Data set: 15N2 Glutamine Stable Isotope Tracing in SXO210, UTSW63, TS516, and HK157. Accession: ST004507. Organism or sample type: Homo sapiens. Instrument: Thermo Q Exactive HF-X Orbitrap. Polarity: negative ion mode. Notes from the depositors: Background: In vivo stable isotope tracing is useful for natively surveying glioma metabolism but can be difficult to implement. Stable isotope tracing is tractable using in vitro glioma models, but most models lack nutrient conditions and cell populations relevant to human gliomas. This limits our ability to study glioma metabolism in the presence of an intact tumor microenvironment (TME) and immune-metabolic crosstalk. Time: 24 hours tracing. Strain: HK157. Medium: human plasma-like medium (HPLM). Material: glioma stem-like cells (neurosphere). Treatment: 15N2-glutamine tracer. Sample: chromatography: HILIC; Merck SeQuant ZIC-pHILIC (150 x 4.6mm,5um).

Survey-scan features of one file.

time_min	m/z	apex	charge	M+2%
7.53	261.953	5.4e4	-	-
7.53	154.966	5.0e4	-	-
7.53	182.021	4.6e4	-	-
7.53	307.119	4.4e4	-	-
7.53	227.974	4.3e4	-	-
7.53	101.042	4.0e4	-	-
7.55	168.018	2.6e5	-	-
7.55	101.024	2.5e5	-	-
7.55	178.072	1.7e5	-	-
7.55	166.013	1.3e5	-	-
7.55	251.998	1.2e5	-	-
7.55	224.979	1.1e5	-	-
7.55	221.024	1.1e5	-	-
7.55	124.015	9.6e4	-	-
7.55	210.002	8.4e4	-	-
7.55	230.016	7.7e4	-	-
7.55	95.980	7.7e4	-	-
7.55	147.996	5.5e4	-	-
7.55	165.005	5.3e4	-	-
7.55	343.051	4.9e4	-	-
7.55	292.006	3.7e4	-	-
7.55	213.186	3.7e4	-	-
7.55	307.980	3.1e4	-	-
7.57	211.001	2.3e5	-	-
7.57	308.116	2.1e5	-	-
7.57	271.102	7.4e4	-	-
7.57	189.004	4.7e4	-	-
7.57	100.985	4.2e4	-	-
7.57	103.040	3.3e4	-	-
7.59	298.114	4.1e5	1	-
7.59	168.994	6.6e4	-	-
7.59	198.015	6.4e4	-	-
7.59	384.986	6.3e4	-	-
7.59	109.041	4.4e4	-	-
7.59	306.100	4.2e4	-	-
7.59	156.994	4.1e4	-	-
7.61	176.009	3.8e5	-	-
7.61	180.087	2.3e5	-	-
7.61	72.009	1.2e5	-	-
7.61	178.006	8.9e4	-	-
